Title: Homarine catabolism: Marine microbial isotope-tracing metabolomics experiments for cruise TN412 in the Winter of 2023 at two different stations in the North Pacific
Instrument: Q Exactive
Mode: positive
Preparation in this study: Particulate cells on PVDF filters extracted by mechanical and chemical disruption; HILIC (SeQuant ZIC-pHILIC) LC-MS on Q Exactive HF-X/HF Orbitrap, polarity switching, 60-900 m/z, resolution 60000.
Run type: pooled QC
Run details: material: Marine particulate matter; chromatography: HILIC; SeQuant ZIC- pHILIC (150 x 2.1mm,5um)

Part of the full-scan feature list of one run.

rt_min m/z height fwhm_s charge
13.73 137.082 1.3e5 4 -
13.73 85.077 1.2e5 4 -
13.73 186.944 1.1e5 7 -
13.73 114.066 1.0e5 5 -
13.73 126.066 9.2e4 4 -
13.73 156.077 7.7e4 6 -
13.73 111.092 6.8e4 4 -
13.73 152.082 6.6e4 5 -
13.73 69.045 6.6e4 6 -
13.73 99.067 5.9e4 8 -
13.73 162.929 5.7e4 9 -
13.73 88.051 5.0e4 6 -
13.73 112.051 4.5e4 8 -
13.75 335.074 1.0e5 9 -
13.75 248.170 3.3e4 56 -
13.76 201.123 4.0e4 33 -
13.78 240.998 6.4e4 135 -
13.78 223.987 5.6e4 100 -
13.81 522.203 6.1e4 27 -
13.83 225.021 2.6e5 134 -
13.83 313.000 1.9e5 193 -
13.83 198.009 5.0e4 102 -
13.83 83.018 4.7e4 119 -
13.83 101.028 3.3e4 40 -
13.84 237.987 1.7e5 130 -
13.84 192.954 3.2e4 84 -
13.86 95.050 1.1e5 19 -
13.87 94.546 1.4e5 14 -
13.87 60.058 5.1e4 13 -
13.89 176.026 3.5e4 78 -
13.90 92.037 3.6e5 9 -
13.90 110.072 3.4e5 4 -
13.90 140.082 3.2e5 4 -
13.90 117.066 3.0e5 4 -
13.90 120.972 2.9e5 4 -
13.90 84.056 2.8e5 4 -
13.90 137.082 2.5e5 4 -
13.90 87.092 2.4e5 5 -
13.90 122.071 2.3e5 4 -
13.90 113.071 2.1e5 4 -
13.90 85.077 2.0e5 4 -
13.90 114.066 1.8e5 5 -
13.90 69.045 1.7e5 6 -
13.90 126.066 1.7e5 4 -
13.90 96.958 1.6e5 4 -
13.90 156.077 1.5e5 5 -
13.90 89.071 1.5e5 4 -
13.90 103.087 1.4e5 4 -
13.90 136.087 1.4e5 4 -
13.90 128.082 1.2e5 6 -
13.90 115.087 1.2e5 8 -
13.90 76.076 1.1e5 4 -
13.90 123.067 1.1e5 4 -
13.90 103.051 1.1e5 5 -
13.90 100.040 1.1e5 5 -
13.90 111.092 1.1e5 4 -
13.90 151.098 1.1e5 6 -
13.90 137.984 1.1e5 4 -
13.90 138.066 1.0e5 6 -
13.90 100.051 9.8e4 4 -
13.90 87.056 9.5e4 4 -
13.90 166.097 9.3e4 5 -
13.90 127.087 8.9e4 4 -
13.90 152.082 8.8e4 7 -
13.90 272.970 8.3e4 6 -
13.90 64.016 8.2e4 10 -
13.90 108.056 7.8e4 4 -
13.90 117.102 7.7e4 6 -
13.90 153.077 7.5e4 4 -
13.90 132.102 7.4e4 6 -
13.90 91.051 7.4e4 5 -
13.90 142.061 6.9e4 4 -
13.90 112.051 6.9e4 6 -
13.90 163.033 6.2e4 7 -
13.90 149.082 6.2e4 3 -
13.90 96.056 6.1e4 4 -
13.90 89.035 5.0e4 5 -
13.90 80.980 4.8e4 17 -
13.90 115.050 4.6e4 11 -
13.90 139.087 4.2e4 5 -
13.90 135.067 3.2e4 18 -
13.94 90.092 1.1e5 40 -
13.94 285.093 5.6e4 9 -
13.94 101.985 5.2e4 165 -
13.94 244.067 4.5e4 11 -
13.97 203.053 8.7e4 8 -
13.97 90.526 8.0e4 32 -
14.01 142.055 9.2e4 199 -
14.01 242.020 3.5e4 65 -
14.04 158.015 2.5e5 135 -
14.04 157.029 6.9e4 123 -
14.04 314.998 6.1e4 30 -
14.06 269.011 1.2e5 200 -
14.06 95.050 9.0e4 12 -
14.06 226.022 8.2e4 130 -
14.06 101.028 3.3e4 24 -
14.07 239.022 2.7e5 131 -
14.07 199.042 1.8e5 134 -
14.07 190.957 9.0e4 127 -
14.09 94.546 1.4e5 32 -
14.09 308.990 3.4e4 29 -
14.11 61.040 2.9e5 9 -
14.11 91.030 4.3e4 19 -
14.12 125.020 8.2e4 103 -
14.14 227.018 8.4e4 149 -
14.14 112.051 3.5e4 6 -
14.15 95.050 1.0e5 9 -
14.15 166.071 4.8e4 74 -
14.18 151.035 4.9e4 87 -
14.20 110.072 2.5e5 4 -
14.20 97.077 2.2e5 4 -
14.20 186.944 2.0e5 6 -
14.20 112.087 1.9e5 4 -
14.20 122.072 1.7e5 5 -
14.20 137.082 1.5e5 4 -
14.20 140.082 1.3e5 4 -
14.20 126.066 1.1e5 4 -
14.20 123.067 1.0e5 4 -
14.20 117.066 1.0e5 4 -
14.20 151.098 8.8e4 6 -
14.20 272.970 7.6e4 5 -
14.20 195.975 7.4e4 128 -
14.20 111.092 7.4e4 4 -
14.20 114.067 6.8e4 5 -
14.20 156.077 6.8e4 4 -
14.20 136.087 6.7e4 4 -
14.20 138.066 6.6e4 6 -
14.20 152.082 6.5e4 8 -
14.20 154.948 6.1e4 129 -
14.20 162.929 5.7e4 6 -
14.20 149.082 5.7e4 6 -
14.20 100.051 5.5e4 4 -
14.20 220.920 5.1e4 4 -
14.20 109.076 5.1e4 11 -
14.20 284.988 4.5e4 71 -
14.20 135.067 3.3e4 23 -
14.20 234.077 3.1e4 24 -
14.21 328.978 4.2e4 27 -
14.21 191.957 3.3e4 103 -
14.24 104.107 9.7e4 8 -
14.24 112.062 4.9e4 16 -
14.24 77.039 3.9e4 65 -
14.26 201.039 5.7e4 103 -
14.29 85.077 1.6e5 4 -
14.29 103.087 9.5e4 4 -
14.29 112.051 3.5e4 6 -
14.31 61.040 3.5e5 8 -
14.31 60.065 1.6e5 164 -
14.32 104.107 1.3e5 15 -
14.34 236.953 4.1e4 43 -
14.34 112.051 3.2e4 5 -
14.35 102.022 2.0e5 63 -
14.35 403.135 3.8e4 10 -
14.35 101.028 3.1e4 14 -
14.37 196.961 3.4e4 47 -
14.38 352.980 3.8e4 81 -
14.38 98.978 3.1e4 37 -
14.41 60.058 5.5e4 19 -
14.43 84.012 3.3e5 221 -
14.45 61.040 3.4e5 32 -
14.45 112.051 3.9e4 7 -
14.45 684.256 3.2e4 21 -
14.48 140.004 2.8e5 187 -
14.48 142.002 8.0e4 72 -
14.48 116.989 5.0e4 30 -
14.48 212.938 4.6e4 41 -
14.49 241.019 1.2e5 125 -
14.49 95.050 1.0e5 12 -
14.51 75.056 2.7e5 22 -
14.51 96.089 1.5e5 265 -
14.51 157.980 7.2e4 133 -
14.51 270.012 3.7e4 7 -
14.52 88.076 2.2e5 28 -
14.52 232.984 3.8e4 45 -
14.54 199.006 5.2e4 59 -
14.54 364.065 4.1e4 6 -
14.54 188.924 3.4e4 22 -
14.55 94.546 1.2e5 10 -
14.55 214.972 3.9e4 39 -
14.58 112.051 3.7e4 8 -
14.58 91.030 3.7e4 30 -
14.60 200.042 4.9e4 27 -
14.60 221.024 4.8e4 34 -
14.60 501.914 3.7e4 19 -
14.62 171.960 4.6e4 36 -
14.62 216.095 3.7e4 19 -
14.65 197.009 3.2e5 198 -
14.66 60.058 5.1e4 19 -
14.68 414.981 5.2e4 77 -
14.69 88.076 2.3e5 7 -
14.69 114.956 1.2e5 114 -
14.69 132.966 7.7e4 69 -
14.69 197.995 3.5e4 25 -
14.71 175.144 4.2e4 16 -
14.71 112.051 3.4e4 10 -
14.72 112.087 6.6e4 24 -
14.72 128.954 6.0e4 6 -
14.72 184.057 3.6e4 46 -
14.75 233.981 5.2e4 18 -
14.77 143.049 3.6e5 220 -
14.77 159.016 6.6e4 117 -
14.79 95.050 1.1e5 21 -
14.79 160.013 7.6e4 120 -
14.79 216.006 7.0e4 100 -
14.79 267.977 3.4e4 24 -
14.79 101.028 3.3e4 21 -
14.82 183.029 3.0e5 215 -
14.82 279.002 3.2e4 11 -
14.83 118.035 1.3e5 133 -
14.85 88.076 2.1e5 68 -
14.85 173.993 7.6e4 133 -
14.85 182.024 6.8e4 102 -
14.85 95.025 4.8e4 49 -
14.88 101.985 5.2e4 20 -
14.89 125.020 9.8e4 21 -
14.89 167.047 6.3e4 11 -
14.89 271.008 4.4e4 13 -
14.89 134.999 3.9e4 10 -
14.91 75.056 2.7e5 62 -
14.91 140.004 2.6e5 7 -
14.91 102.092 1.3e5 538 -
14.91 168.044 9.8e4 78 -
14.91 124.038 9.7e4 219 -
14.92 124.051 3.4e4 11 -
14.94 61.040 3.3e5 15 -
14.94 140.997 7.1e4 62 -
14.94 282.030 3.7e4 9 -
14.96 143.030 1.2e5 74 -
14.96 224.979 1.2e5 6 -
14.96 242.977 1.1e5 9 -
14.97 236.074 3.2e4 18 -
14.99 251.991 1.7e5 44 -
14.99 284.295 5.5e4 63 -
14.99 243.978 3.2e4 4 -
14.99 234.186 3.2e4 50 -
15.00 223.977 1.6e5 56 -
15.02 195.959 1.4e5 30 -
15.02 420.902 1.3e5 37 1
15.02 340.945 3.9e4 16 -
15.02 246.028 3.6e4 13 -
15.03 116.002 1.4e5 225 -
15.03 91.055 1.2e5 245 -
15.03 103.051 7.4e4 25 -
15.03 482.966 4.7e4 9 -
15.03 584.814 4.0e4 20 -
15.03 91.030 3.8e4 15 -
15.03 180.982 3.8e4 32 -
15.03 368.957 3.6e4 16 -
15.05 83.061 3.3e5 13 -
15.05 494.869 1.9e5 31 1
15.05 95.044 1.8e5 303 -
15.05 469.919 1.1e5 14 -
15.05 369.943 7.9e4 16 -
15.05 249.020 7.8e4 14 -
15.05 292.014 7.7e4 41 -
15.05 269.926 7.4e4 18 -
15.05 450.896 6.7e4 10 -
15.05 83.038 6.1e4 39 -
15.05 881.487 6.0e4 12 -
15.05 584.914 5.8e4 17 -
15.05 462.979 4.9e4 8 -
15.05 164.128 4.3e4 29 -
15.05 251.916 4.2e4 22 -
15.05 700.864 4.1e4 7 -
15.06 810.908 3.5e5 14 1
15.06 575.977 2.0e5 10 -
15.06 236.985 2.0e5 29 -
15.06 765.495 1.7e5 11 1
15.06 711.892 1.6e5 14 -
15.06 370.939 1.3e5 14 -
15.06 111.040 1.2e5 35 -
15.06 333.969 1.1e5 20 -
15.06 407.936 9.8e4 15 -
15.06 134.027 8.3e4 14 -
15.06 250.026 7.9e4 14 -
15.06 184.074 7.1e4 30 -
15.06 197.992 5.9e4 30 -
15.06 597.959 5.5e4 14 -
15.06 364.014 5.5e4 11 -
15.06 369.955 5.4e4 8 -
15.06 220.971 5.3e4 25 -
15.06 96.081 5.3e4 128 -
15.06 701.956 5.3e4 8 -
15.06 577.973 5.0e4 9 -
15.06 97.089 3.8e4 26 -
15.06 261.005 3.5e4 19 -
15.06 120.957 3.5e4 13 -
15.08 252.965 2.7e5 20 -
15.08 179.981 2.7e5 29 -
15.08 709.995 2.6e5 10 -
15.08 650.501 1.9e5 9 1
15.08 460.983 1.8e5 9 -
15.08 161.971 1.6e5 28 1
15.08 293.991 1.4e5 18 -
15.08 232.991 1.4e5 14 -
15.08 535.507 1.0e5 9 1
15.08 368.905 7.8e4 18 -
15.08 699.908 7.5e4 12 -
15.08 483.900 6.7e4 14 -
15.08 598.894 6.0e4 13 -
15.08 367.971 5.8e4 18 -
15.08 60.058 5.5e4 18 -
15.08 464.877 5.1e4 15 -
15.08 713.888 5.0e4 13 -
15.08 206.991 3.7e4 26 -
15.08 711.991 3.6e4 10 -
15.08 678.887 3.6e4 16 -
15.08 765.994 3.6e4 13 -
15.09 596.898 2.4e5 14 -
15.09 367.959 1.9e5 18 -
15.09 94.546 1.5e5 45 -
15.09 880.489 8.8e4 10 -
15.09 345.989 7.1e4 9 -
15.09 510.847 6.7e4 26 -
15.09 254.962 6.7e4 13 -
15.09 690.971 6.5e4 10 -
15.09 826.885 5.6e4 14 -
15.09 596.997 4.4e4 7 -
15.09 816.949 4.4e4 11 -
15.09 651.001 3.4e4 7 -
15.11 481.904 3.2e5 19 -
15.11 393.955 2.3e5 20 1
15.11 365.011 1.8e5 13 -
15.11 448.900 1.8e5 15 1
15.11 708.997 1.7e5 12 -
15.11 319.988 8.8e4 20 -
15.11 73.532 8.5e4 11 -
15.11 310.953 7.7e4 19 -
15.11 83.536 7.4e4 53 -
15.11 644.460 4.6e4 7 -
15.11 712.953 4.4e4 14 -
15.11 247.025 3.5e4 10 -
15.11 683.831 3.3e4 14 -
15.12 94.547 1.1e5 23 -
15.12 294.938 6.3e4 23 -
15.12 583.917 5.9e4 10 -
15.12 270.975 5.5e4 14 -
15.12 178.997 5.0e4 18 -
15.12 814.902 4.9e4 13 -
15.12 568.837 4.8e4 18 -
15.12 593.503 4.1e4 8 -
15.12 219.978 4.0e4 15 -
15.12 261.037 3.8e4 17 -
15.14 265.004 3.5e5 46 -
15.14 102.034 1.2e5 27 -
15.14 296.972 9.3e4 20 -
15.14 470.883 8.0e4 34 -
15.14 511.896 4.9e4 15 -
15.14 83.039 3.7e4 16 -
15.14 708.497 3.6e4 9 -
15.14 280.958 3.3e4 17 -
15.15 90.526 9.5e4 20 -
15.15 760.451 3.7e4 19 -
15.15 114.559 3.6e4 29 -
15.17 134.025 6.4e4 15 -
15.18 241.004 4.2e4 31 -
15.18 702.956 3.2e4 7 -
15.20 177.948 1.8e5 30 -
15.20 95.050 1.2e5 16 -
15.20 307.083 4.9e4 18 2
15.20 181.979 3.8e4 26 -
15.20 139.988 3.4e4 34 -
15.20 228.232 3.4e4 50 -
15.21 246.021 3.6e5 28 -
15.21 245.025 2.9e5 28 -
15.21 130.159 3.2e4 76 -
15.21 236.074 3.2e4 7 -
15.23 60.058 5.1e4 7 -
15.24 220.024 4.9e4 23 -
15.24 205.001 4.4e4 26 -
15.26 137.983 3.3e5 21 -
15.26 252.977 1.4e5 19 -
15.26 73.077 1.1e5 4 -
15.26 142.939 1.1e5 7 -
15.26 235.951 7.6e4 18 -
15.26 396.914 5.2e4 26 -
15.26 264.014 4.0e4 22 -
15.26 179.010 3.6e4 16 -
15.26 69.045 3.3e4 13 -
15.26 165.114 3.3e4 32 -
15.27 83.061 3.3e5 25 -
15.30 91.543 7.1e4 54 -
15.30 136.062 5.5e4 33 -
15.32 61.040 3.5e5 15 -
15.32 436.879 3.7e4 41 -
15.32 112.051 3.3e4 44 -
15.33 77.039 4.7e4 7 -
15.40 60.058 5.7e4 22 -
15.40 77.039 3.7e4 4 -
15.41 122.547 3.3e4 12 -
15.43 216.095 5.5e4 44 -
15.43 98.985 4.9e4 35 -
15.43 400.244 3.3e4 21 -
15.46 277.199 1.1e5 522 -
15.47 309.041 1.7e5 48 -
15.47 95.050 1.4e5 11 -
15.47 363.961 4.1e4 6 -
15.47 322.947 3.1e4 39 -
15.49 119.069 1.3e5 498 -
15.49 386.932 4.3e4 23 -
